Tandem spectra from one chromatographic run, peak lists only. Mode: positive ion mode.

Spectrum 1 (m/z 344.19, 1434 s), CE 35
187.0608,"12"
229.1909,"100"
247.2044,"70"
255.1802,"5"

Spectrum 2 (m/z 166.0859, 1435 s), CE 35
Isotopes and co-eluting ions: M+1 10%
120.0889,"18"
121.0198,"100"
149.9995,"10"

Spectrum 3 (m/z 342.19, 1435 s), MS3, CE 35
123.7478,"8"
142.1396,"14"
195.1805,"10"
215.6860,"21"
223.3094,"35"
231.9615,"5"
241.1418,"20"
280.1810,"68"
288.9947,"19"
298.3406,"16"
306.3669,"7"
312.3942,"11"
324.2258,"100"

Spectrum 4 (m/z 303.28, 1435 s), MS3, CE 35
173.0380,"5"
176.9338,"7"
187.2214,"4"
188.2166,"8"
215.2037,"19"
216.1951,"54"
217.0877,"40"
218.0202,"100"
238.1953,"15"
239.1002,"4"
256.1678,"11"
267.2661,"4"
273.2588,"16"
285.3791,"18"

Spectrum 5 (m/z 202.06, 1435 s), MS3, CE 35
173.1794,"9"
174.0281,"100"

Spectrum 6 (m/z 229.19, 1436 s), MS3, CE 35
114.8645,"9"
187.1001,"100"
201.1757,"13"

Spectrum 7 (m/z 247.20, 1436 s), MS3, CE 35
112.8400,"6"
114.0227,"33"
114.8462,"6"
158.1863,"7"
168.7531,"5"
175.1824,"76"
187.1992,"100"
188.1248,"29"
201.0768,"9"
212.2321,"14"
213.1665,"36"
229.0801,"72"
230.0643,"11"

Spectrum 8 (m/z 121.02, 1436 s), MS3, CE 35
93.8654,"100"
103.9960,"57"

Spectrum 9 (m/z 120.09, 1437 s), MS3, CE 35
92.9220,"100"

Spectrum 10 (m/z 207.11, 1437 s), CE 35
89.1249,"7"
132.9548,"93"
145.0449,"38"
150.9191,"100"
158.8848,"6"
176.9833,"4"
189.0948,"18"
189.9914,"6"

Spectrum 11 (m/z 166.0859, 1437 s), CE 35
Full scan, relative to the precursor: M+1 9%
120.1115,"15"
120.9490,"100"
149.9704,"9"

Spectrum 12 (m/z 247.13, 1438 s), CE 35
71.9113,"6"
117.9504,"100"
184.0931,"8"
229.2753,"26"
230.1643,"47"

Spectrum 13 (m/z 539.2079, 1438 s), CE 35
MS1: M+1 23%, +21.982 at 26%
317.6641,"7"
318.2858,"9"
495.2484,"5"
521.1724,"100"

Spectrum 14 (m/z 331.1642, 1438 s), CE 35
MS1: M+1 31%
102.9478,"6"
119.9465,"5"
165.9690,"100"
166.9476,"7"
172.1922,"6"
267.0762,"8"
284.9467,"9"
313.2608,"27"
316.9715,"5"
323.8589,"20"

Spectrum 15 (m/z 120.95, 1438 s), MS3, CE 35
64.3420,"16"
92.9422,"39"
93.8288,"100"
104.1204,"11"

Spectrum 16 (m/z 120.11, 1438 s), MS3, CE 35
92.9310,"100"
102.9891,"56"
104.8919,"16"

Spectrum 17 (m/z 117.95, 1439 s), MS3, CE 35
72.0114,"100"

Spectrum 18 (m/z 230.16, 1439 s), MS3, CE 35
184.0558,"100"
201.9635,"7"

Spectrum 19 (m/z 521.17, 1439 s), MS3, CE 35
149.8879,"16"
168.0636,"10"
186.0788,"11"
192.2019,"10"
204.0733,"100"
210.0654,"84"
228.0137,"24"
273.6277,"6"
294.2249,"14"
312.1623,"16"
318.1242,"98"
353.1248,"19"
354.0958,"39"
356.2909,"4"
371.0827,"25"
372.1895,"17"
413.1930,"27"
414.2897,"7"
431.2484,"38"

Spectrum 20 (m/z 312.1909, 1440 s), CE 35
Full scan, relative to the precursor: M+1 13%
169.0240,"13"
196.9586,"100"
213.1817,"30"

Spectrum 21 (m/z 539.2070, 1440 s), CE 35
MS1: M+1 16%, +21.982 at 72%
318.1593,"13"
335.9607,"10"
430.9683,"5"
521.1334,"100"

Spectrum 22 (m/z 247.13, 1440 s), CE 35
71.9455,"8"
117.9835,"100"
184.1364,"8"
229.0379,"17"
230.1685,"47"

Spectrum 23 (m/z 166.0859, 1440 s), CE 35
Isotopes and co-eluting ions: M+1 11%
120.2103,"19"
120.9950,"100"
149.9281,"11"

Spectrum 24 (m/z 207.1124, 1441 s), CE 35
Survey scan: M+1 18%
130.9290,"14"
132.9053,"17"
151.0077,"100"
160.8923,"10"
187.0744,"11"
188.8846,"40"

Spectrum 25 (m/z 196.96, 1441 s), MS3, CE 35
126.0045,"8"
169.0342,"100"

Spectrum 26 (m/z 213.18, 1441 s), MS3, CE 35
69.9399,"18"
116.0519,"100"

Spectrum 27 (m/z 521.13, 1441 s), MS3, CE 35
168.0059,"12"
191.9804,"4"
203.8687,"43"
209.9911,"100"
228.0487,"33"
294.0371,"21"
312.1658,"5"
318.1972,"87"
353.1844,"6"
354.2922,"38"
371.1575,"25"
372.0331,"34"
413.1180,"51"
430.8908,"36"
504.5695,"8"

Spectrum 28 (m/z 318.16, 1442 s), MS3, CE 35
138.1275,"15"
150.0854,"10"
168.0473,"72"
228.0361,"100"
229.3125,"16"

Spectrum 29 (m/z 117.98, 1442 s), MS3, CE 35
72.0120,"100"

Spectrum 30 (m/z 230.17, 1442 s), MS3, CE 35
184.0615,"100"
202.1698,"8"

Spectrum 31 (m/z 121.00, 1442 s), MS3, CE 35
91.8013,"13"
92.9861,"56"
93.9394,"100"
103.9600,"20"

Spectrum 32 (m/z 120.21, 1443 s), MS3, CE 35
90.9493,"22"
92.9807,"100"

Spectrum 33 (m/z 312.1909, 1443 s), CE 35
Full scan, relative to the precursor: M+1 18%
169.0794,"12"
197.0954,"100"
213.1565,"32"

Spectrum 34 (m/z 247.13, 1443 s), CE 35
71.9433,"7"
117.9967,"100"
184.1066,"7"
229.0437,"16"
230.1302,"64"

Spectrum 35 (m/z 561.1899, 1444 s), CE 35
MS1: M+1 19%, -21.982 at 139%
268.0922,"15"
358.1946,"41"
454.5087,"6"
471.2502,"100"
472.3804,"8"
489.3522,"78"
543.3328,"35"
544.6118,"18"

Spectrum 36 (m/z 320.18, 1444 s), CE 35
173.1509,"12"
200.9789,"100"
302.1983,"62"

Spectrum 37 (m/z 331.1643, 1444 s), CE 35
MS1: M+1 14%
120.1474,"5"
165.9983,"100"
246.1417,"5"
313.0358,"8"
321.8014,"5"

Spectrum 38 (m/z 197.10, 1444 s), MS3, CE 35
125.9634,"5"
169.0783,"100"

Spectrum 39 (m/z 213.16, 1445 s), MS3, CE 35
69.9534,"20"
116.0568,"100"

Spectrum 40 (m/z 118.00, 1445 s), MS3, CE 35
71.9531,"100"

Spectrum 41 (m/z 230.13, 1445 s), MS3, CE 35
184.0546,"100"
202.0463,"8"

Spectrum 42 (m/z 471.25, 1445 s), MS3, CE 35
165.9091,"7"
189.9740,"5"
208.3050,"5"
209.0385,"14"
226.0585,"6"
244.0977,"66"
250.0404,"12"
268.0992,"100"
402.2845,"7"
412.9366,"6"

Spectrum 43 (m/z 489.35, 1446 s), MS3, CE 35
268.1369,"12"
286.1493,"7"
307.5259,"7"
388.2635,"40"
471.3672,"100"

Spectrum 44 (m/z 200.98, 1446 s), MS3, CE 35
173.0392,"100"

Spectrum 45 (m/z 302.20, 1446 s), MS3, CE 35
201.1385,"5"
215.0999,"54"
217.1315,"100"
225.1247,"7"
255.0032,"20"
266.3450,"6"
272.1902,"6"
274.2556,"6"
283.8622,"11"
284.4624,"7"

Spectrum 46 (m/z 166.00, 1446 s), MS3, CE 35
119.9225,"100"

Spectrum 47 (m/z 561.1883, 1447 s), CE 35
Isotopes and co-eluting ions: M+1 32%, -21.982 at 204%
244.1495,"4"
268.0999,"14"
334.2324,"5"
358.2111,"32"
471.2371,"100"
472.3411,"5"
489.2571,"77"
543.3804,"31"

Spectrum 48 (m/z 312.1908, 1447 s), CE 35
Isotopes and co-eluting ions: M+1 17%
169.0287,"12"
197.0074,"100"
213.0511,"33"

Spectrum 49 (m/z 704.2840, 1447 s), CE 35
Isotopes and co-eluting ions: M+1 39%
363.2282,"20"
438.3057,"85"
518.4043,"47"
522.9490,"62"
554.3254,"100"
602.6663,"68"
686.1396,"31"

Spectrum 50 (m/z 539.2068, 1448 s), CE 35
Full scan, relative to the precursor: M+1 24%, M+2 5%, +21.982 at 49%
318.0405,"6"
319.1312,"15"
335.8248,"4"
336.9431,"10"
521.2061,"46"
522.2370,"100"

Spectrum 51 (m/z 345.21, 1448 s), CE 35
132.9209,"16"
185.1083,"11"
213.1414,"100"

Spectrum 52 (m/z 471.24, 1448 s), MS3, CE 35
208.0354,"11"
208.8320,"7"
226.1452,"16"
244.1759,"65"
250.1445,"13"
268.0966,"100"
427.2029,"5"
443.1603,"7"

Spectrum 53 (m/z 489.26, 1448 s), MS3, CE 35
268.1332,"21"
388.2818,"45"
471.3670,"100"
472.4223,"4"

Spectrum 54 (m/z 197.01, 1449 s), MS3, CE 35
126.0117,"9"
169.0535,"100"

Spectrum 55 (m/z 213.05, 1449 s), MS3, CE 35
69.9320,"23"
115.8663,"100"

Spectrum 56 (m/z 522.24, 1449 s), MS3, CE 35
168.0780,"15"
204.1782,"25"
205.0811,"35"
210.1029,"70"
211.0843,"77"
227.9072,"29"
228.7902,"18"
276.2388,"8"
295.0228,"13"
311.8946,"8"
313.1115,"20"
318.0478,"17"
319.1245,"59"
354.1840,"65"
355.2674,"36"
371.5824,"22"
372.3305,"35"
373.2258,"49"
413.3467,"8"
414.2614,"100"
432.3001,"25"
505.4170,"11"

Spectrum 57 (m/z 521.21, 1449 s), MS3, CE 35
167.8052,"5"
204.1244,"100"
210.1037,"78"
226.2615,"5"
227.6291,"7"
228.2346,"13"
235.2114,"8"
246.1972,"12"
269.8005,"4"
311.7593,"21"
318.0109,"54"
353.2343,"15"
354.2747,"21"
371.1638,"50"
372.0029,"10"
406.4470,"12"
413.0895,"17"
430.9391,"9"

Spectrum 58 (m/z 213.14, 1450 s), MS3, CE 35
185.1145,"100"

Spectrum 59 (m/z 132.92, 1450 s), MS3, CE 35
86.9290,"100"
88.2290,"7"

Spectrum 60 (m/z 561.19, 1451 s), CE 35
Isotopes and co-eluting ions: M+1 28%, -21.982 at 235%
268.2342,"14"
358.2354,"26"
471.2589,"100"
472.2936,"5"
489.3264,"72"
543.3206,"28"

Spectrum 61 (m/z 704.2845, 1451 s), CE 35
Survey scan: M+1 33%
204.2489,"7"
372.3211,"24"
392.4171,"10"
477.3107,"17"
538.1599,"24"
539.1888,"32"
554.9216,"34"
571.3688,"17"
575.6154,"95"
588.4936,"28"
602.6281,"100"
614.9879,"22"
674.3427,"5"

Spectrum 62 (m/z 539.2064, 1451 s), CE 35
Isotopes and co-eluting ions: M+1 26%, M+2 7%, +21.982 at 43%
204.0352,"5"
318.0832,"11"
319.1711,"8"
336.0532,"4"
337.0753,"7"
521.0618,"50"
522.1306,"100"

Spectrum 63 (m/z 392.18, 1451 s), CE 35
120.0696,"6"
166.0035,"54"
227.0696,"100"
374.3607,"9"

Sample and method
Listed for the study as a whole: food metagenome, blank sample
Instrument: LTQ-FT (Thermo Fisher Scientific)
Sample: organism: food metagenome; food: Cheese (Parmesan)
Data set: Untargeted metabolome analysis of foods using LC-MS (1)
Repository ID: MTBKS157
